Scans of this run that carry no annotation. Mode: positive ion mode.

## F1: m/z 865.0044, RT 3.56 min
421.0273:2 441.2937:2 442.9988:100 443.9994:21 444.9113:1 444.9949:73 445.9989:17 446.9915:9 447.9930:3 449.0208:1

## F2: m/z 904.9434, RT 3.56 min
385.0363:5 482.9388:61 483.9430:18 484.9358:100 485.0435:4 485.9384:23 486.9330:32 487.9344:5 488.9294:5 902.9658:5

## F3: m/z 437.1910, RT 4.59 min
173.0340:6 192.1528:7 301.2113:5 318.1270:5 342.2540:5 363.2154:5 429.1568:5 435.2062:5 435.2519:5 437.1913:100

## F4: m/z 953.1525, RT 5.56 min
317.7934:3 372.9680:3 430.9233:4 487.0741:100 487.2499:5 488.0774:19 488.6605:5 489.0722:44 490.0753:7 553.2441:4

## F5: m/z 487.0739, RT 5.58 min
156.0063:1 166.0935:1 325.9060:1 366.2563:1 370.1520:1 412.0378:1 413.7243:1 426.9536:1 464.9160:1 487.0748:100

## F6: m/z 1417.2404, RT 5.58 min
487.0750:100 488.0762:25 489.0711:41 490.0753:15 491.0800:2 951.1580:12 952.1592:5 953.1581:6 954.1570:4 955.1649:2

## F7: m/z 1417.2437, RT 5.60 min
487.0753:100 488.0782:25 489.0716:37 490.0711:10 490.1892:2 951.1603:10 952.1618:4 953.1559:7 954.1577:4 955.1548:2

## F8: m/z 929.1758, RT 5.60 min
264.1621:4 270.0868:7 406.0628:5 425.0776:4 447.0869:5 465.0922:100 466.0970:23 467.0897:35 468.0896:11 487.0732:5

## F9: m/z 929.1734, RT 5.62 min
215.0896:4 270.0893:13 271.0844:4 397.2365:3 425.0740:8 447.0784:7 465.0924:100 466.0982:25 467.0888:35 468.0916:10

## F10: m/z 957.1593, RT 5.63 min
338.8710:1 416.8069:1 487.0742:61 488.0773:38 488.2635:2 489.0715:100 489.1873:2 490.0755:27 491.0710:3 492.0867:2

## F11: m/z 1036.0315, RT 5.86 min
115.0376:19 266.9939:4 425.0886:4 550.8312:4 874.5507:5 943.9890:100 944.1499:5 944.9974:37 945.9791:6 1032.5446:6

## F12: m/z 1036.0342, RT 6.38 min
115.0368:19 365.2246:6 677.8518:4 766.0965:5 812.5211:6 880.8596:5 922.6960:5 943.9891:100 944.9813:35 945.7525:5

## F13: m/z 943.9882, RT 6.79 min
135.0024:4 233.1581:4 255.1245:4 300.2032:5 301.9231:4 469.3036:4 552.0882:4 832.7352:4 913.8961:5 943.9918:100

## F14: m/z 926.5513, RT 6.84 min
730.8138:3 790.0067:4 790.9822:3 922.0103:100 923.0104:44 923.5325:6 923.8574:3 924.0209:19 924.5400:4 924.9991:3

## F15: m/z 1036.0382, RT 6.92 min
115.0386:19 390.9225:8 459.2085:8 526.5198:9 528.9661:9 606.0234:9 665.7955:7 943.9912:100 944.9903:24 946.0084:8

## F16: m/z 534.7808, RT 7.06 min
237.0644:21 327.1898:24 372.0956:33 461.2516:27 509.7723:26 518.7596:100 519.2701:56 519.7699:40 520.2659:33 534.7841:57

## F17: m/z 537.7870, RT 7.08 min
287.1996:10 510.2675:9 518.7685:21 519.2675:23 519.7717:12 520.7684:11 534.7831:15 535.2857:21 535.7828:21 537.7902:100

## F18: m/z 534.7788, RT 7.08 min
236.0594:20 336.0815:15 372.0923:17 453.2229:17 461.2450:17 503.2749:16 509.7603:15 518.7657:100 519.2682:54 534.7852:64

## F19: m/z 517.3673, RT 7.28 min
182.8783:10 286.1528:9 300.0617:9 311.0170:9 387.1573:9 437.7798:8 445.7407:8 462.7636:8 481.1878:12 517.3689:100

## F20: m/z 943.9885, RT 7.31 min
98.9534:7 234.1103:8 370.9564:10 406.9547:7 466.8146:8 564.3004:8 627.7991:7 930.5378:8 940.5656:19 943.9908:100

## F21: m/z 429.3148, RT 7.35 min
101.0573:11 175.1217:11 187.0553:10 219.0661:11 219.9205:11 243.7521:11 315.2332:11 407.7624:11 409.8752:12 429.3156:100

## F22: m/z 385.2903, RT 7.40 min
117.0404:8 158.9675:8 233.1124:8 272.0748:8 313.3134:12 324.3255:10 358.1461:10 370.4236:10 383.3124:9 385.2898:100

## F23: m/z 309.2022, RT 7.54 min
133.1012:4 135.0417:4 221.1534:6 222.1536:4 232.9970:4 233.0486:4 239.1653:5 307.1696:4 307.2208:4 309.2034:100

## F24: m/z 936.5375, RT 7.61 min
110.0654:8 226.9543:9 427.2227:8 614.3290:12 615.3365:12 749.4350:11 793.4633:9 904.5107:14 905.5255:10 936.5363:100

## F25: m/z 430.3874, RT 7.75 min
128.9660:10 157.0969:8 158.9619:8 293.8809:8 311.2943:100 312.2983:25 313.2942:10 382.7249:9 394.2545:8 430.3855:86

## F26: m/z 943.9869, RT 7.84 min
110.1029:5 115.0400:6 179.0335:6 331.9848:5 396.9824:5 411.1532:5 647.9514:5 661.8466:5 715.9316:5 943.9935:100

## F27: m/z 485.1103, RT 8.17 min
225.0453:8 233.0761:8 246.1319:11 288.9172:9 347.1910:8 440.0652:10 449.2737:8 450.1347:9 468.7821:8 485.1113:100

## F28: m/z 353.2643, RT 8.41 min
46.9852:9 75.0654:8 223.0164:10 287.0491:8 304.7621:11 313.2867:9 331.3033:14 336.2852:8 351.1861:9 353.2659:100

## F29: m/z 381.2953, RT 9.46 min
79.0434:7 104.9211:6 252.1257:6 263.0986:5 339.1638:6 341.2159:7 347.4243:7 368.6672:7 379.2772:6 381.2975:100

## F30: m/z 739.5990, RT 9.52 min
158.0912:5 158.9709:4 379.9146:14 381.2974:100 382.2997:25 384.3189:4 385.2247:7 406.9340:4 599.4306:5 737.6373:5

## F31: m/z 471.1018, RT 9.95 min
116.0547:15 117.0510:7 172.1165:21 173.1163:4 194.9935:3 268.0269:4 286.0318:6 469.2790:4 469.4493:3 471.1031:100

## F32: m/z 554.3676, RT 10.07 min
137.1290:18 289.1741:15 372.9099:17 498.2994:16 538.0175:26 542.8992:19 551.3631:20 551.8839:16 552.3865:20 554.3671:100

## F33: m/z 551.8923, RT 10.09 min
135.0046:68 181.9481:68 210.1209:93 320.1106:65 482.2754:65 492.4342:70 543.8782:75 548.4879:100 549.3318:74 551.8986:80

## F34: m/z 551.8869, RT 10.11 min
133.0851:75 344.8987:100 358.7752:80 417.2291:95 509.2847:82 509.9812:77 519.9722:72 527.9818:74 529.1853:97 545.8992:79

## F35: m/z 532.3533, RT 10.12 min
289.1098:10 311.2416:9 365.1901:9 395.7181:11 465.2760:9 496.3065:10 529.3181:10 529.6432:9 529.8769:14 532.3552:100

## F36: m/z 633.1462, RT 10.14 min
158.9630:22 226.9521:23 294.9384:30 430.9101:18 498.9047:11 546.8296:12 597.4150:11 631.4439:12 631.5773:12 633.1479:100

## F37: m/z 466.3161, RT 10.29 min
128.1693:8 144.9811:8 216.9234:9 249.1384:8 329.2405:13 362.9152:8 371.2167:8 463.2917:11 463.7701:11 466.3159:100

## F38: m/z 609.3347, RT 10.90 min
135.0021:15 178.1636:8 200.8826:8 299.0488:9 338.9597:15 404.9131:10 414.0679:8 473.9368:9 527.1588:11 609.3406:100

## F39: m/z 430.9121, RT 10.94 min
158.9649:36 197.1650:9 226.9512:100 249.1543:10 275.1300:8 294.9434:9 295.9318:8 331.9667:8 362.9253:8 365.1256:12

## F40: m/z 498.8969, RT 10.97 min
158.9646:46 226.9507:100 227.9553:12 294.9374:36 295.9422:17 362.9261:18 430.2746:9 430.9196:12 496.2920:12 497.3701:11

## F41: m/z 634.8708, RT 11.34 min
158.9625:35 214.1562:12 226.9532:100 274.9549:11 294.9389:43 362.9270:56 430.9081:50 498.8894:35 602.8763:11 609.3838:11

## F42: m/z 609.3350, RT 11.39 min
135.0051:8 202.9953:9 270.0069:9 270.9825:12 380.6560:9 406.9463:13 498.3925:9 540.8603:11 606.3848:10 609.3394:100

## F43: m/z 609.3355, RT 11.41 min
226.9451:11 270.9792:19 303.1586:7 336.9349:11 337.9879:8 406.9380:10 406.9685:7 432.9163:7 577.3817:7 609.3375:100

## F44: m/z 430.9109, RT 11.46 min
90.9755:7 158.9641:43 226.9518:100 227.9513:6 273.8438:8 294.9376:35 311.3036:7 360.9765:7 428.4211:8 429.3122:14

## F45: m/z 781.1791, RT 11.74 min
158.9662:20 226.9526:40 227.9506:10 270.9758:12 362.9312:9 440.1438:15 577.4965:10 778.5592:13 779.5093:28 781.1854:100

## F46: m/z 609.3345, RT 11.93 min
135.0017:11 158.9623:8 251.1597:6 270.9778:19 294.9295:7 338.9675:11 508.2526:6 532.7355:6 606.3173:6 609.3391:100

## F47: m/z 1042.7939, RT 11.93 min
226.9517:100 362.9272:50 362.9839:12 430.9110:41 634.8806:12 702.8685:16 770.8546:20 838.8168:25 906.8306:13 907.8693:18

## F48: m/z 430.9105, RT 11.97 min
99.9697:12 158.9633:56 183.1476:10 226.9514:100 294.9422:40 295.9318:12 311.3050:12 362.9214:11 371.2784:10 429.3329:10

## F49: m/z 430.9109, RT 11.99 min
107.0336:7 128.0657:7 158.0137:7 158.9627:50 159.9708:7 209.1152:6 226.9515:100 227.9564:11 294.9401:15 428.2885:9

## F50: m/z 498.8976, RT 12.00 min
151.0394:8 158.9640:50 172.1212:9 206.0611:10 206.2611:9 226.9505:100 227.9521:8 294.9380:35 430.9201:12 496.3825:12

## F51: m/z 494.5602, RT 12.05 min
49.9095:9 158.9666:12 226.9532:56 230.2587:9 242.2812:10 245.1430:9 247.1791:10 360.3305:10 428.2377:13 494.5641:100

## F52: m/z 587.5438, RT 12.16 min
135.0046:7 255.2324:8 261.1457:9 421.1657:7 423.8987:7 544.8859:9 554.8739:8 585.4045:8 585.4516:10 587.5521:100

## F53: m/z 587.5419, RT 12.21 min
135.0052:6 247.0972:5 284.9886:5 307.2964:5 309.3244:5 324.1613:6 407.2430:5 579.7943:6 584.3274:5 587.5455:100

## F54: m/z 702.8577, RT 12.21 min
158.9623:50 226.9514:100 228.9552:14 294.9355:34 362.9272:62 364.9395:18 430.9150:64 498.8983:27 566.8823:26 700.5114:13

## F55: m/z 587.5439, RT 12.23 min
207.9478:6 243.9392:6 270.9774:7 294.9389:10 315.0096:6 522.2975:6 584.7551:7 584.8676:7 584.9044:6 587.5475:100

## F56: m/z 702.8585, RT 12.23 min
158.9646:48 226.9510:100 227.9565:15 263.1238:16 294.9342:22 362.9261:33 430.9127:33 498.8944:20 566.8896:17 634.8820:14

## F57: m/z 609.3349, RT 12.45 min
135.0077:11 268.9607:9 270.9815:15 320.1642:9 406.9706:7 438.4506:8 593.8790:8 606.0181:7 607.5331:8 609.3395:100

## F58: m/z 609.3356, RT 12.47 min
135.0080:10 158.9664:6 226.9500:14 270.9780:15 310.3152:6 338.9602:6 390.2650:6 447.9029:8 544.3004:6 609.3391:100

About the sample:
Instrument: maXis
Preparation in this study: Compounds in DMSO at 10 mM, pooled from plate wells, analysed by LC-MS/MS on a maXis qTOF.
Run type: standard
Material: pooled drug library compounds in DMSO
Extract: DMSO
Data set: FDA(Selleckchemicals) NIHcollectionIandII
MassIVE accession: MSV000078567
